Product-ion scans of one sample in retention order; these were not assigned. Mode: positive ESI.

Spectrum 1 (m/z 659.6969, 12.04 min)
mz 133.090 intens 4
mz 226.956 intens 5
mz 409.265 intens 4
mz 424.278 intens 4
mz 438.290 intens 4
mz 446.287 intens 7
mz 447.295 intens 4
mz 453.295 intens 4
mz 468.303 intens 5
mz 482.815 intens 5
mz 496.328 intens 4
mz 554.379 intens 4
mz 555.369 intens 5
mz 598.404 intens 5
mz 656.188 intens 9
mz 656.444 intens 7
mz 656.695 intens 7
mz 659.696 intens 100

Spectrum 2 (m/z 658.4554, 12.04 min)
mz 117.097 intens 46
mz 175.137 intens 27
mz 226.956 intens 39
mz 389.254 intens 29
mz 417.268 intens 30
mz 453.295 intens 32
mz 482.320 intens 36
mz 496.329 intens 36
mz 504.324 intens 33
mz 525.852 intens 27
mz 540.359 intens 35
mz 562.373 intens 29
mz 591.386 intens 27
mz 598.402 intens 33
mz 655.939 intens 97
mz 656.191 intens 100
mz 656.443 intens 84
mz 656.694 intens 79

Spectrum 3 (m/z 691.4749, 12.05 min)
mz 117.096 intens 45
mz 226.956 intens 46
mz 409.274 intens 48
mz 438.295 intens 48
mz 447.294 intens 41
mz 467.308 intens 35
mz 496.338 intens 45
mz 505.331 intens 36
mz 554.375 intens 38
mz 554.872 intens 40
mz 578.373 intens 34
mz 621.425 intens 36
mz 670.954 intens 100
mz 671.206 intens 51
mz 671.449 intens 50
mz 679.456 intens 46
mz 689.445 intens 67
mz 691.471 intens 42

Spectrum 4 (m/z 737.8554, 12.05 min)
mz 117.096 intens 100
mz 157.126 intens 46
mz 175.137 intens 87
mz 186.129 intens 46
mz 233.180 intens 56
mz 380.249 intens 56
mz 389.252 intens 73
mz 409.268 intens 82
mz 438.291 intens 81
mz 447.294 intens 99
mz 467.313 intens 92
mz 496.334 intens 82
mz 505.335 intens 78
mz 525.352 intens 60
mz 554.375 intens 54
mz 563.378 intens 92
mz 621.418 intens 78
mz 679.459 intens 85

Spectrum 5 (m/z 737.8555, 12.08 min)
mz 115.081 intens 35
mz 117.096 intens 93
mz 175.137 intens 64
mz 186.128 intens 39
mz 233.177 intens 41
mz 380.250 intens 48
mz 389.254 intens 71
mz 409.271 intens 77
mz 438.291 intens 81
mz 447.295 intens 83
mz 467.310 intens 90
mz 496.334 intens 71
mz 505.337 intens 100
mz 525.353 intens 69
mz 554.374 intens 47
mz 563.379 intens 74
mz 621.424 intens 66
mz 679.463 intens 72

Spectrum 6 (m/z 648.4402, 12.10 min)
mz 117.097 intens 5
mz 175.140 intens 5
mz 395.261 intens 5
mz 431.276 intens 6
mz 438.284 intens 5
mz 467.310 intens 6
mz 489.323 intens 8
mz 540.361 intens 4
mz 563.378 intens 5
mz 598.401 intens 5
mz 621.425 intens 4
mz 644.931 intens 10
mz 645.180 intens 12
mz 645.434 intens 18
mz 645.684 intens 6
mz 645.938 intens 7
mz 646.427 intens 8
mz 648.440 intens 100

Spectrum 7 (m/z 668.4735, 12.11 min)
mz 117.096 intens 22
mz 175.137 intens 27
mz 226.955 intens 22
mz 431.278 intens 22
mz 438.292 intens 22
mz 447.287 intens 26
mz 467.311 intens 23
mz 496.332 intens 24
mz 525.351 intens 22
mz 554.369 intens 23
mz 583.396 intens 25
mz 612.414 intens 26
mz 621.411 intens 22
mz 665.954 intens 60
mz 666.208 intens 100
mz 666.455 intens 82
mz 666.708 intens 58
mz 666.959 intens 29

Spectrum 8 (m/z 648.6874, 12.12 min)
mz 175.137 intens 5
mz 409.268 intens 4
mz 424.278 intens 5
mz 424.780 intens 4
mz 431.276 intens 5
mz 432.273 intens 4
mz 467.309 intens 4
mz 477.306 intens 5
mz 489.324 intens 5
mz 496.332 intens 5
mz 504.326 intens 4
mz 511.330 intens 4
mz 598.400 intens 4
mz 645.180 intens 7
mz 645.434 intens 8
mz 645.687 intens 4
mz 646.936 intens 5
mz 648.688 intens 100

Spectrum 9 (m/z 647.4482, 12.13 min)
mz 117.098 intens 34
mz 460.305 intens 29
mz 460.813 intens 25
mz 475.303 intens 26
mz 489.321 intens 24
mz 491.324 intens 25
mz 496.337 intens 26
mz 504.331 intens 27
mz 525.345 intens 26
mz 540.354 intens 33
mz 547.365 intens 29
mz 548.368 intens 28
mz 554.374 intens 30
mz 554.874 intens 25
mz 644.939 intens 56
mz 645.182 intens 100
mz 645.440 intens 28
mz 645.686 intens 38

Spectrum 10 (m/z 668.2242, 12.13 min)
mz 117.095 intens 24
mz 226.955 intens 31
mz 389.250 intens 24
mz 409.270 intens 37
mz 438.289 intens 40
mz 467.306 intens 33
mz 496.335 intens 29
mz 496.832 intens 31
mz 505.323 intens 33
mz 525.348 intens 40
mz 554.371 intens 31
mz 563.374 intens 27
mz 583.394 intens 29
mz 648.941 intens 29
mz 665.956 intens 64
mz 666.211 intens 100
mz 666.459 intens 89
mz 666.710 intens 88

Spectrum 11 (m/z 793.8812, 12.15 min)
mz 117.096 intens 7
mz 409.269 intens 5
mz 424.272 intens 4
mz 438.293 intens 4
mz 453.296 intens 5
mz 467.311 intens 6
mz 482.319 intens 6
mz 496.330 intens 5
mz 511.338 intens 6
mz 525.352 intens 5
mz 540.360 intens 4
mz 563.379 intens 4
mz 569.375 intens 4
mz 737.503 intens 5
mz 744.847 intens 8
mz 745.182 intens 9
mz 745.507 intens 4
mz 793.880 intens 100

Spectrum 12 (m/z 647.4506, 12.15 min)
mz 157.127 intens 51
mz 409.272 intens 33
mz 446.285 intens 38
mz 467.309 intens 41
mz 489.322 intens 62
mz 496.339 intens 32
mz 496.834 intens 54
mz 511.343 intens 42
mz 525.355 intens 44
mz 540.353 intens 44
mz 547.364 intens 33
mz 554.372 intens 46
mz 554.873 intens 42
mz 583.895 intens 34
mz 644.933 intens 100
mz 645.180 intens 35
mz 645.429 intens 43
mz 645.687 intens 48

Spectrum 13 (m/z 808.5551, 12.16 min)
mz 117.096 intens 6
mz 157.126 intens 4
mz 175.138 intens 6
mz 388.246 intens 4
mz 389.251 intens 4
mz 447.292 intens 4
mz 467.315 intens 4
mz 475.309 intens 5
mz 475.809 intens 4
mz 496.335 intens 4
mz 504.331 intens 5
mz 505.334 intens 5
mz 533.350 intens 5
mz 562.378 intens 5
mz 591.392 intens 5
mz 621.420 intens 4
mz 795.551 intens 4
mz 808.555 intens 100

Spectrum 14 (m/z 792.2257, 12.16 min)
mz 99.087 intens 48
mz 117.096 intens 83
mz 157.127 intens 70
mz 175.137 intens 78
mz 380.252 intens 50
mz 395.257 intens 60
mz 424.274 intens 61
mz 438.291 intens 59
mz 447.295 intens 57
mz 467.309 intens 67
mz 482.315 intens 62
mz 496.333 intens 51
mz 540.360 intens 65
mz 679.461 intens 53
mz 744.846 intens 100
mz 745.182 intens 100
mz 745.513 intens 65
mz 767.512 intens 50

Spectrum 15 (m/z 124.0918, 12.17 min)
mz 79.060 intens 6
mz 83.067 intens 21
mz 106.069 intens 5
mz 107.065 intens 10
mz 122.097 intens 9
mz 124.092 intens 100

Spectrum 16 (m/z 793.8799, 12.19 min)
mz 117.096 intens 6
mz 366.232 intens 3
mz 395.255 intens 4
mz 409.273 intens 3
mz 424.270 intens 4
mz 447.295 intens 3
mz 453.297 intens 5
mz 467.315 intens 4
mz 482.318 intens 4
mz 496.332 intens 4
mz 511.337 intens 4
mz 540.357 intens 3
mz 554.380 intens 4
mz 679.463 intens 3
mz 744.848 intens 4
mz 745.180 intens 6
mz 745.519 intens 5
mz 793.880 intens 100

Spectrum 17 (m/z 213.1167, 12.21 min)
mz 119.065 intens 4
mz 145.083 intens 4
mz 146.091 intens 5
mz 173.101 intens 14
mz 198.092 intens 4
mz 213.118 intens 100

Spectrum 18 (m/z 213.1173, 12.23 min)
mz 172.090 intens 4
mz 173.100 intens 17
mz 198.093 intens 5
mz 213.117 intens 100

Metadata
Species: Mus musculus
Acquired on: impact
Study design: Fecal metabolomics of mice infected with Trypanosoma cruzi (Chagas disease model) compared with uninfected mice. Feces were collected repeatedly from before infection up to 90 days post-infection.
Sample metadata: treatment: uninfected control; infection phase: post; latitude and longitude as deposited: 32.84 N, 117.26 W; time: day 49 post-infection; health: healthy; method: LC-MS C18 positive ESI, maXis Impact; material: feces; extract: 50% methanol
Tags: Chagas, fecal, Trypanosoma cruzi
